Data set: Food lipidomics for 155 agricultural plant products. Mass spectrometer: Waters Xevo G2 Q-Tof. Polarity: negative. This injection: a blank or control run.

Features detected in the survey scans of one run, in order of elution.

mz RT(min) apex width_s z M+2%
219.849 7.06 3.8e2 3 - -
734.446 7.06 1.8e2 3 - -
199.807 7.07 3.4e2 2 - -
286.753 7.07 1.6e2 2 - -
288.750 7.07 1.2e2 2 - -
134.868 7.07 1.0e2 1 - -
124.051 7.08 1.7e2 2 - -
107.023 7.08 1.4e2 2 - -
673.468 7.08 1.3e2 2 - -
197.806 7.09 3.4e2 2 - -
694.454 7.09 2.2e2 2 - -
320.712 7.09 2.1e2 1 - -
148.055 7.09 2.6e2 1 - -
162.843 7.09 1.0e2 4 - -
669.454 7.10 3.3e2 4 - -
124.055 7.10 2.7e2 3 - -
219.845 7.11 3.5e2 2 - -
216.912 7.11 1.5e2 3 - -
791.414 7.11 2.7e2 1 - -
106.040 7.11 2.5e2 6 - -
255.825 7.11 2.1e2 1 - -
199.808 7.11 1.9e2 1 - -
697.467 7.11 1.8e2 3 - -
791.398 7.12 2.3e2 2 - -
182.838 7.12 1.4e2 1 - -
318.720 7.13 1.2e2 2 - -
756.432 7.13 2.2e2 1 - -
197.806 7.14 2.8e2 1 - -
136.056 7.14 2.0e2 2 - -
187.944 7.14 1.9e2 2 - -
769.425 7.14 1.6e2 1 - -
430.632 7.14 9.7e1 2 - -
137.009 7.14 1.8e2 1 - -
120.055 7.14 1.4e2 1 - -
322.708 7.15 3.2e2 2 - -
673.479 7.15 2.5e2 2 - -
107.024 7.15 2.4e2 3 - -
320.714 7.15 3.5e2 3 - -
282.916 7.15 1.2e2 2 - -
672.468 7.16 2.2e2 2 - -
136.049 7.16 2.0e2 2 - -
697.482 7.16 2.4e2 4 - -
144.886 7.16 2.2e2 2 - -
734.461 7.16 1.0e2 2 - -
670.453 7.17 3.0e2 3 - -
187.863 7.17 1.0e2 4 - -
322.716 7.17 3.6e2 2 - -
195.812 7.18 3.0e2 3 - -
174.956 7.18 1.6e2 3 - -
324.706 7.18 1.3e2 1 - -
669.450 7.18 3.8e2 4 - -
793.436 7.18 2.2e2 5 - -
137.005 7.18 1.1e2 2 - -
199.803 7.19 3.7e2 2 - -
148.052 7.20 1.3e2 4 - -
106.041 7.21 1.8e2 1 - -
146.961 7.21 2.2e2 1 - -
124.054 7.21 1.8e2 1 - -
693.444 7.21 3.1e2 2 - -
123.057 7.21 2.3e2 5 - -
124.049 7.21 1.2e2 3 - -
696.474 7.22 2.3e2 2 - -
216.908 7.22 1.7e2 2 - -
672.483 7.22 2.6e2 2 - -
324.715 7.22 2.1e2 3 - -
322.717 7.23 3.4e2 2 - -
154.923 7.23 1.4e2 2 - -
219.846 7.23 3.6e2 4 - -
181.938 7.24 3.1e2 2 - -
255.825 7.24 1.6e2 2 - -
174.956 7.24 1.1e2 3 - -
257.819 7.25 3.8e2 1 - -
696.464 7.26 2.5e2 2 - -
182.837 7.26 1.5e2 2 - -
320.715 7.26 3.3e2 5 - -
324.716 7.26 1.9e2 1 - -
694.445 7.27 2.6e2 4 - -
106.041 7.27 1.9e2 1 - -
127.052 7.27 1.4e2 1 - -
134.037 7.27 1.2e2 2 - -
144.882 7.28 2.8e2 3 - -
146.880 7.28 1.6e2 2 - -
137.009 7.28 8.8e1 2 - -
255.823 7.28 1.9e2 3 - -
187.941 7.28 1.5e2 2 - -
124.053 7.28 2.1e2 1 - -
691.430 7.29 2.2e2 2 - -
231.929 7.29 1.5e2 1 - -
199.806 7.30 2.2e2 4 - -
142.878 7.30 1.9e2 2 - -
672.464 7.30 3.0e2 2 - -
137.029 7.30 2.2e2 2 - -
146.884 7.30 1.3e2 2 - -
181.942 7.31 2.5e2 1 - -
201.951 7.31 1.1e2 2 - -
187.938 7.31 1.4e2 3 - -
756.452 7.31 1.3e2 2 - -
121.042 7.32 9.5e1 4 - -
673.467 7.33 1.2e2 6 - -
199.808 7.33 1.7e2 2 - -
127.051 7.33 2.2e2 2 - -
119.946 7.33 1.0e2 3 - -
201.802 7.33 8.9e1 2 - -
160.842 7.34 4.0e2 1 - -
187.858 7.34 1.6e2 2 - -
144.881 7.35 3.4e2 4 - -
146.879 7.35 2.4e2 3 - -
182.838 7.35 1.2e2 2 - -
112.998 7.35 8.8e1 2 - -
791.419 7.36 1.2e2 2 - -
125.034 7.36 1.0e2 2 - -
106.040 7.37 2.3e2 1 - -
139.005 7.37 1.5e2 3 - -
181.933 7.37 1.1e2 1 - -
221.841 7.37 2.8e2 2 - -
698.486 7.37 1.9e2 3 - -
150.065 7.37 1.1e2 3 - -
758.459 7.37 1.1e2 2 - -
106.037 7.38 2.5e2 2 - -
160.840 7.39 2.7e2 1 - -
144.876 7.39 2.2e2 3 - -
134.864 7.39 9.8e1 2 - -
199.804 7.40 2.9e2 3 - -
255.826 7.40 1.3e2 2 - -
148.047 7.40 1.3e2 2 - -
670.453 7.40 3.2e2 1 - -
697.492 7.41 3.0e2 2 - -
120.058 7.41 1.6e2 3 - -
769.463 7.41 1.1e2 2 - -
182.832 7.41 1.1e2 2 - -
320.716 7.42 2.7e2 2 - -
127.049 7.42 2.0e2 2 - -
144.881 7.43 2.3e2 1 - -
124.051 7.44 2.6e2 2 - -
199.804 7.44 2.1e2 2 - -
174.957 7.44 1.7e2 3 - -
694.457 7.45 3.3e2 2 - -
134.034 7.45 1.3e2 2 - -
142.882 7.45 3.4e2 5 - -
255.821 7.45 2.8e2 2 - -
691.434 7.45 1.4e2 1 - -
322.713 7.46 3.0e2 6 - -
696.466 7.46 3.5e2 2 - -
146.966 7.47 3.6e2 1 - -
698.497 7.47 1.2e2 3 - -
219.850 7.47 1.6e2 2 - -
697.482 7.48 1.9e2 3 - -
791.414 7.48 1.3e2 1 - -
137.018 7.49 1.7e2 3 - -
485.287 7.49 1.5e2 4 - -
162.839 7.49 2.2e2 1 - -
128.037 7.49 1.5e2 2 - -
320.712 7.49 2.8e2 3 - -
696.463 7.49 1.4e2 2 - -
758.455 7.50 9.1e1 3 - -
144.881 7.50 2.8e2 2 - -
669.457 7.50 2.7e2 2 - -
160.842 7.51 3.5e2 1 - -
127.048 7.51 3.0e2 1 - -
154.920 7.51 9.1e1 2 - -
106.040 7.51 3.6e2 2 - -
137.012 7.51 1.2e2 3 - -
698.480 7.52 1.2e2 2 - -
130.040 7.52 1.0e2 3 - -
430.624 7.53 2.3e2 2 - -
123.053 7.53 1.7e2 3 - -
216.907 7.53 2.6e2 1 - -
160.843 7.53 1.0e2 1 - -
697.475 7.54 2.8e2 2 - -
181.933 7.54 1.4e2 2 - -
324.709 7.55 1.9e2 2 - -
182.835 7.55 1.9e2 3 - -
696.456 7.56 2.3e2 3 - -
221.841 7.57 3.1e2 4 - -
123.055 7.57 1.3e2 1 - -
181.937 7.58 1.9e2 3 - -
328.817 7.58 1.2e2 1 - -
428.627 7.58 1.2e2 1 - -
756.446 7.59 1.6e2 7 - -
129.018 7.59 1.0e2 2 - -
142.881 7.60 3.3e2 2 - -
130.039 7.60 3.4e2 3 - -
116.028 7.60 1.6e2 1 - -
263.888 7.61 3.6e2 1 - -
144.879 7.61 4.0e2 1 - -
160.845 7.61 1.5e2 2 - -
169.875 7.62 1.0e2 2 - -
696.471 7.62 2.3e2 2 - -
124.049 7.63 1.5e2 3 - -
693.462 7.63 3.3e2 3 - -
219.845 7.64 3.3e2 2 - -
257.822 7.64 2.0e2 4 - -
320.718 7.64 3.6e2 4 - -
322.717 7.64 2.8e2 2 - -
137.006 7.64 1.7e2 3 - -
139.011 7.64 1.4e2 3 - -
187.936 7.64 1.1e2 2 - -
127.051 7.65 2.2e2 1 - -
324.713 7.65 1.8e2 2 - -
694.447 7.65 1.7e2 2 - -
697.484 7.65 2.8e2 4 - -
430.635 7.65 1.0e2 2 - -
221.845 7.66 2.0e2 2 - -
813.396 7.66 9.7e1 2 - -
195.811 7.66 3.8e2 7 - -
119.946 7.66 1.4e2 2 - -
187.941 7.67 2.0e2 2 - -
129.016 7.67 8.6e1 2 - -
107.027 7.67 1.7e2 1 - -
120.054 7.67 1.2e2 2 - -
219.840 7.68 2.3e2 2 - -
144.881 7.68 3.2e2 5 - -
195.804 7.68 2.3e2 3 - -
324.702 7.68 1.2e2 2 - -
669.460 7.69 2.4e2 4 - -
139.049 7.69 1.1e2 2 - -
134.040 7.70 1.9e2 2 - -
162.841 7.70 1.5e2 2 - -
693.448 7.70 2.8e2 2 - -
122.031 7.70 9.8e1 2 - -
288.755 7.71 1.7e2 3 - -
187.945 7.71 1.4e2 2 - -
130.036 7.71 1.0e2 3 - -
322.708 7.72 3.5e2 2 - -
142.884 7.72 2.4e2 2 - -
219.847 7.72 3.2e2 5 - -
146.965 7.72 2.6e2 5 - -
199.799 7.72 1.8e2 2 - -
261.886 7.72 1.2e2 2 - -
160.841 7.73 3.0e2 2 - -
324.716 7.73 2.0e2 2 - -
151.050 7.73 1.9e2 2 - -
234.868 7.73 1.6e2 2 - -
169.880 7.73 1.4e2 2 - -
123.056 7.74 1.5e2 3 - -
122.037 7.74 1.0e2 1 - -
199.804 7.74 2.6e2 2 - -
669.446 7.74 2.6e2 4 - -
127.048 7.75 1.0e2 3 - -
216.906 7.76 1.9e2 5 - -
670.449 7.76 1.7e2 3 - -
106.041 7.77 2.5e2 3 - -
139.007 7.78 2.1e2 2 - -
187.941 7.78 1.2e2 2 - -
195.813 7.78 2.8e2 1 - -
146.964 7.78 1.8e2 1 - -
669.459 7.78 1.7e2 1 - -
102.952 7.80 8.8e1 1 - -
197.810 7.80 3.8e2 3 - -
696.471 7.80 3.7e2 2 - -
219.843 7.80 2.4e2 3 - -
137.010 7.81 9.7e1 5 - -
286.750 7.81 9.5e1 2 - -
699.491 7.81 1.7e2 2 - -
136.051 7.81 1.6e2 1 - -
320.717 7.82 3.4e2 2 - -
134.037 7.82 2.2e2 3 - -
430.627 7.82 1.8e2 1 - -
146.879 7.82 8.9e1 3 - -
492.104 7.82 2.3e2 1 - -
231.933 7.82 1.5e2 1 - -
669.453 7.83 3.5e2 2 - -
107.023 7.83 2.2e2 1 - -
146.966 7.84 2.2e2 3 - -
694.457 7.84 1.3e2 2 - -
324.710 7.85 2.1e2 4 - -
318.717 7.85 1.3e2 2 - -
162.837 7.85 1.2e2 2 - -
144.881 7.86 4.0e2 2 - -
697.483 7.86 2.9e2 2 - -
106.039 7.86 1.9e2 2 - -
137.010 7.86 1.8e2 1 - -
107.027 7.87 9.7e1 2 - -
181.935 7.87 1.9e2 2 - -
318.723 7.87 1.7e2 1 - -
123.059 7.87 1.3e2 2 - -
197.806 7.88 4.0e2 3 - -
182.834 7.88 2.5e2 1 - -
216.912 7.88 1.1e2 3 - -
127.050 7.88 3.2e2 1 - -
199.805 7.88 2.2e2 3 - -
255.817 7.88 1.4e2 4 - -
756.446 7.89 1.9e2 1 - -
672.472 7.89 3.7e2 3 - -
107.022 7.90 1.6e2 2 - -
162.839 7.92 2.1e2 4 - -
128.036 7.92 1.8e2 1 - -
119.942 7.93 2.0e2 2 - -
199.807 7.93 2.1e2 2 - -
255.821 7.93 1.5e2 3 - -
127.050 7.93 2.8e2 2 - -
696.466 7.93 2.8e2 5 - -
324.714 7.93 2.6e2 2 - -
694.453 7.94 2.1e2 2 - -
142.883 7.94 3.0e2 2 - -
120.054 7.94 1.6e2 2 - -
148.047 7.94 1.2e2 3 - -
181.940 7.95 3.0e2 2 - -
322.713 7.96 4.0e2 6 - -
197.815 7.97 2.6e2 2 - -
137.007 7.97 1.2e2 1 - -
154.918 7.97 1.1e2 3 - -
697.484 7.98 2.8e2 1 - -
127.048 7.98 1.6e2 2 - -
693.467 7.98 2.5e2 3 - -
123.056 7.98 1.7e2 1 - -
195.812 7.98 3.1e2 4 - -
673.484 7.98 1.2e2 2 - -
162.895 7.99 3.3e2 1 - -
106.039 7.99 3.0e2 2 - -
106.044 8.00 3.8e2 2 - -
142.884 8.00 1.4e2 2 - -
696.448 8.01 2.2e2 3 - -
320.716 8.01 3.9e2 2 - -
181.936 8.01 2.9e2 4 - -
146.965 8.01 1.8e2 3 - -
160.845 8.01 1.4e2 2 - -
694.451 8.02 3.3e2 1 - -
672.471 8.02 3.1e2 4 1 -
693.462 8.02 3.6e2 1 - -
139.005 8.03 1.5e2 2 - -
755.416 8.03 9.6e1 3 - -
697.476 8.03 3.1e2 2 - -
221.847 8.03 2.6e2 3 - -
164.835 8.03 9.3e1 3 - -
691.435 8.04 1.7e2 4 - -
110.039 8.04 1.0e2 4 - -
791.409 8.05 1.7e2 2 - -
160.836 8.06 1.2e2 2 - -
219.845 8.06 3.2e2 5 - -
144.882 8.06 3.1e2 6 - -
160.841 8.06 2.9e2 2 - -
124.051 8.06 1.6e2 4 - -
130.040 8.06 1.4e2 1 - -
146.882 8.07 2.1e2 3 - -
257.819 8.07 2.0e2 1 - -
136.051 8.07 1.3e2 4 - -
492.107 8.07 1.0e2 2 - -
729.420 8.07 8.6e1 2 - -
162.835 8.07 1.8e2 2 - -
669.429 8.07 1.5e2 2 - -
127.050 8.08 1.3e2 2 - -
106.040 8.08 2.3e2 2 - -
769.448 8.09 1.6e2 1 - -
123.057 8.09 2.0e2 4 - -
195.807 8.09 3.6e2 4 - -
148.049 8.09 1.0e2 2 - -
146.966 8.10 2.4e2 5 - -
142.883 8.10 2.7e2 2 - -
221.845 8.11 2.0e2 2 - -
137.007 8.11 1.3e2 2 - -
322.710 8.11 2.9e2 2 - -
320.718 8.11 2.9e2 4 - -
199.800 8.11 2.1e2 5 - -
672.453 8.11 1.3e2 2 - -
669.451 8.12 3.3e2 2 - -
187.942 8.12 2.1e2 3 - -
221.840 8.12 1.3e2 2 - -
139.000 8.12 1.7e2 2 - -
146.968 8.13 2.5e2 2 - -
127.049 8.14 1.0e2 4 - -
181.937 8.14 2.2e2 3 - -
256.869 8.14 9.6e1 3 - -
139.008 8.15 1.2e2 3 - -
142.882 8.15 3.7e2 1 - -
146.966 8.16 2.8e2 2 - -
216.901 8.16 9.0e1 4 - -
136.049 8.16 1.7e2 1 - -
123.053 8.17 1.3e2 3 - -
324.714 8.18 3.2e2 2 - -
769.437 8.18 2.4e2 2 - -
221.844 8.19 3.0e2 2 - -
160.840 8.19 1.0e2 2 - -
120.057 8.19 1.1e2 2 - -
195.813 8.20 3.4e2 5 - -
320.714 8.20 3.1e2 3 - -
195.807 8.21 3.7e2 4 - -
729.412 8.21 2.2e2 3 - -
167.874 8.21 9.2e1 1 - -
146.967 8.21 2.2e2 2 - -
199.802 8.21 2.8e2 1 - -
106.039 8.22 2.9e2 6 - -
221.840 8.23 2.3e2 1 - -
485.280 8.23 1.4e2 2 - -
144.883 8.23 3.6e2 2 - -
670.443 8.23 1.8e2 1 - -
324.705 8.23 1.6e2 1 - -
111.020 8.23 1.0e2 2 - -
693.449 8.24 3.2e2 3 - -
813.381 8.24 2.1e2 2 - -
697.474 8.24 2.1e2 1 - -
219.847 8.25 3.2e2 3 - -
669.443 8.25 3.0e2 3 - -
106.044 8.25 1.6e2 3 - -
199.803 8.26 2.6e2 2 - -
117.020 8.26 1.9e2 2 - -
672.469 8.26 3.0e2 5 - -
182.834 8.27 2.6e2 2 - -
110.043 8.27 9.9e1 2 - -
791.422 8.27 1.0e2 2 - -
